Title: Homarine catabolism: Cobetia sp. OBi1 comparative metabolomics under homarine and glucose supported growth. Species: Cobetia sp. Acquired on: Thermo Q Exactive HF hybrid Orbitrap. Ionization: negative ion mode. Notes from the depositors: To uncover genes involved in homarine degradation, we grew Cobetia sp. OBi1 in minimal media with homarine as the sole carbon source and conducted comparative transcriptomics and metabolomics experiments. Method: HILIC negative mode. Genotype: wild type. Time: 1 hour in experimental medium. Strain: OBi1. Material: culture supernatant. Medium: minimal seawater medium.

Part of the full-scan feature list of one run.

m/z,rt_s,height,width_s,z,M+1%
276.932,997,7.0e4,9,-,-
186.933,999,1.2e5,31,-,-
227.134,999,9.9e4,63,-,-
146.024,1000,8.2e4,36,-,-
178.062,1000,5.3e4,8,-,-
121.044,1001,5.5e4,14,-,-
138.940,1002,7.0e4,35,-,-
82.960,1002,6.9e4,7,-,-
103.039,1002,6.5e4,14,-,-
254.920,1002,5.2e4,14,-,-
139.937,1003,1.6e5,44,-,-
249.970,1003,6.0e4,11,-,-
109.941,1004,2.1e5,29,-,-
290.903,1004,5.9e4,19,-,-
90.009,1004,3.0e5,4,-,-
191.057,1004,8.4e4,9,-,-
209.009,1004,8.3e4,9,-,-
237.125,1004,8.3e4,49,-,-
183.067,1004,7.2e4,20,-,-
138.030,1004,5.7e4,7,-,-
85.040,1004,5.6e4,9,-,-
284.269,1007,6.7e4,12,-,-
186.003,1007,5.4e4,9,-,-
196.976,1010,9.3e4,9,-,-
293.177,1010,7.3e4,11,-,-
117.928,1010,5.9e4,13,-,-
215.083,1010,5.6e4,10,-,-
224.930,1011,9.2e4,30,-,-
61.017,1012,8.6e4,9,-,-
212.017,1012,8.4e4,8,-,-
201.078,1013,1.0e5,9,-,-
132.984,1014,6.4e4,15,-,-
339.200,1015,7.2e4,5,-,-
76.003,1017,1.3e5,8,-,-
174.078,1017,8.7e4,8,-,-
138.030,1017,8.1e4,6,-,-
127.051,1017,5.8e4,10,-,-
112.984,1018,5.7e4,10,-,-
112.039,1018,5.7e4,11,-,-
123.952,1018,5.0e4,19,-,-
203.094,1019,9.8e4,20,-,-
188.057,1019,9.4e4,23,-,-
325.185,1019,8.4e4,35,-,-
328.879,1019,7.6e4,16,-,-
210.060,1020,4.0e5,25,-,-
115.076,1020,2.5e5,187,-,-
68.024,1020,7.3e4,8,-,-
141.001,1020,2.8e5,63,-,-
93.020,1020,1.2e5,18,-,-
152.035,1020,9.5e4,83,-,-
143.071,1020,7.2e4,46,-,-
162.078,1020,6.9e4,7,-,-
61.009,1021,1.3e5,23,-,-
135.030,1021,8.7e4,20,-,-
61.036,1021,8.0e4,12,-,-
185.010,1021,8.0e4,20,-,-
239.088,1021,6.2e4,10,-,-
146.024,1022,7.1e4,17,-,-
82.960,1022,6.6e4,14,-,-
157.086,1022,6.5e4,11,-,-
98.035,1023,9.7e4,18,-,-
179.057,1023,8.7e4,16,-,-
151.062,1023,7.7e4,11,-,-
151.051,1023,7.4e4,9,-,-
198.023,1023,5.6e4,16,-,-
61.001,1024,3.0e5,11,-,-
61.115,1025,2.4e5,13,-,-
117.928,1025,7.4e4,14,-,-
127.050,1025,7.4e4,4,-,-
84.027,1025,6.2e4,13,-,-
135.035,1026,5.5e4,21,-,-
131.036,1027,4.3e5,18,-,-
237.125,1027,1.1e5,108,-,-
270.993,1027,9.2e4,12,-,-
406.903,1027,7.9e4,45,-,-
76.990,1027,7.7e4,13,-,-
191.057,1027,7.7e4,9,-,-
89.013,1027,7.3e4,19,-,-
99.008,1028,7.3e4,30,-,-
61.027,1029,1.1e5,74,-,-
108.019,1030,3.0e5,10,-,-
138.067,1030,2.5e5,18,-,-
189.078,1030,2.5e5,17,-,-
186.078,1030,2.5e5,10,-,-
172.062,1030,2.0e5,6,-,-
202.073,1030,1.9e5,11,-,-
177.078,1030,1.8e5,33,-,-
164.046,1030,1.4e5,9,-,-
185.083,1030,1.4e5,15,-,-
94.004,1030,1.4e5,8,-,-
161.046,1030,1.3e5,21,-,-
84.019,1030,1.3e5,17,-,-
165.078,1030,9.3e4,40,-,-
147.030,1030,9.1e4,6,-,-
228.089,1030,9.1e4,14,-,-
193.073,1030,8.4e4,39,-,-
115.014,1030,8.2e4,8,-,-
85.040,1030,6.3e4,8,-,-
183.067,1030,5.6e4,9,-,-
82.029,1031,4.8e5,21,-,-
66.009,1031,4.2e5,5,-,-
150.067,1031,3.8e5,4,-,-
95.024,1031,3.7e5,18,-,-
107.024,1031,3.6e5,10,-,-
159.067,1031,3.4e5,14,-,-
111.055,1031,3.0e5,21,-,-
162.067,1031,2.2e5,22,-,-
121.040,1031,2.1e5,26,-,-
125.035,1031,1.9e5,11,-,-
149.046,1031,1.7e5,23,-,-
76.987,1031,1.3e5,15,-,-
140.046,1031,1.2e5,23,-,-
110.024,1031,7.5e4,5,-,-
174.078,1031,7.3e4,8,-,-
157.086,1031,6.0e4,8,-,-
225.004,1032,2.1e5,10,-,-
101.060,1033,2.2e5,58,-,-
227.136,1033,1.0e5,14,-,-
199.074,1033,5.7e4,5,-,-
178.062,1036,6.0e4,16,-,-
112.985,1036,5.7e4,17,-,-
132.984,1037,7.2e4,18,-,-
185.010,1038,8.6e4,66,-,-
228.051,1038,6.4e4,8,-,-
76.990,1038,6.3e4,8,-,-
258.922,1038,6.0e4,13,-,-
135.035,1038,5.9e4,24,-,-
147.067,1039,2.6e5,6,-,-
144.975,1039,1.0e5,230,-,-
135.030,1039,9.9e4,10,-,-
204.913,1039,5.9e4,18,-,-
93.019,1039,5.7e4,9,-,-
188.058,1039,5.4e4,8,-,-
146.024,1040,8.2e4,7,-,-
185.083,1041,9.0e4,21,-,-
293.177,1042,7.5e4,12,-,-
84.019,1043,9.2e4,13,-,-
227.132,1044,9.0e4,13,-,-
320.896,1044,6.7e4,14,-,-
115.014,1044,5.9e4,11,-,-
259.074,1045,1.5e5,46,-,-
75.993,1045,6.0e4,6,-,-
212.018,1046,9.0e4,15,-,-
102.055,1047,7.9e4,90,-,-
188.954,1047,6.6e4,58,-,-
198.023,1047,5.5e4,9,-,-
107.037,1049,7.2e4,8,-,-
61.001,1050,3.5e5,25,-,-
227.135,1050,9.1e4,30,-,-
406.903,1050,7.8e4,13,-,-
284.268,1053,7.4e4,18,-,-
112.985,1053,6.3e4,7,-,-
133.040,1054,1.7e5,9,-,-
152.046,1054,1.4e5,26,-,-
150.030,1054,1.1e5,28,-,-
101.035,1054,8.9e4,60,-,-
164.082,1054,7.2e4,8,-,-
66.009,1055,4.5e5,8,-,-
123.056,1055,4.1e5,15,-,-
107.024,1055,3.7e5,8,-,-
108.019,1055,3.0e5,8,-,-
124.051,1055,2.7e5,12,-,-
141.001,1055,2.5e5,24,-,-
139.051,1055,1.3e5,5,-,-
120.019,1055,1.2e5,8,-,-
134.072,1055,1.2e5,30,-,-
108.056,1055,1.1e5,5,-,-
235.122,1055,9.5e4,116,-,-
182.490,1055,5.8e4,11,-,-
204.989,1056,3.4e5,17,2,25
157.011,1056,1.9e5,53,-,-
157.051,1058,4.7e5,10,-,-
133.051,1058,4.3e5,8,-,-
90.009,1058,4.0e5,5,-,-
175.062,1058,3.9e5,10,-,-
93.008,1058,3.2e5,4,-,-
187.062,1058,2.8e5,7,-,-
160.051,1058,2.5e5,5,-,-
202.073,1058,2.3e5,7,-,-
119.024,1058,2.1e5,5,-,-
161.046,1058,2.0e5,23,-,-
69.008,1058,1.9e5,21,-,-
135.056,1058,1.8e5,10,-,-
76.003,1058,1.7e5,27,-,-
89.013,1058,1.4e5,11,-,-
138.030,1058,1.4e5,17,-,-
228.089,1058,1.3e5,19,-,-
174.067,1058,1.1e5,33,-,-
188.057,1058,1.1e5,11,-,-
158.047,1058,1.0e5,11,-,-
151.051,1058,9.6e4,9,-,-
115.014,1058,6.6e4,8,-,-
224.930,1058,6.3e4,22,-,-
173.957,1058,5.6e4,17,-,-
124.046,1058,5.3e4,5,-,-
61.036,1059,8.4e4,41,-,-
99.008,1059,5.3e4,5,-,-
244.977,1060,8.9e4,10,-,-
170.028,1060,6.6e4,8,-,-
116.034,1060,5.2e4,8,-,-
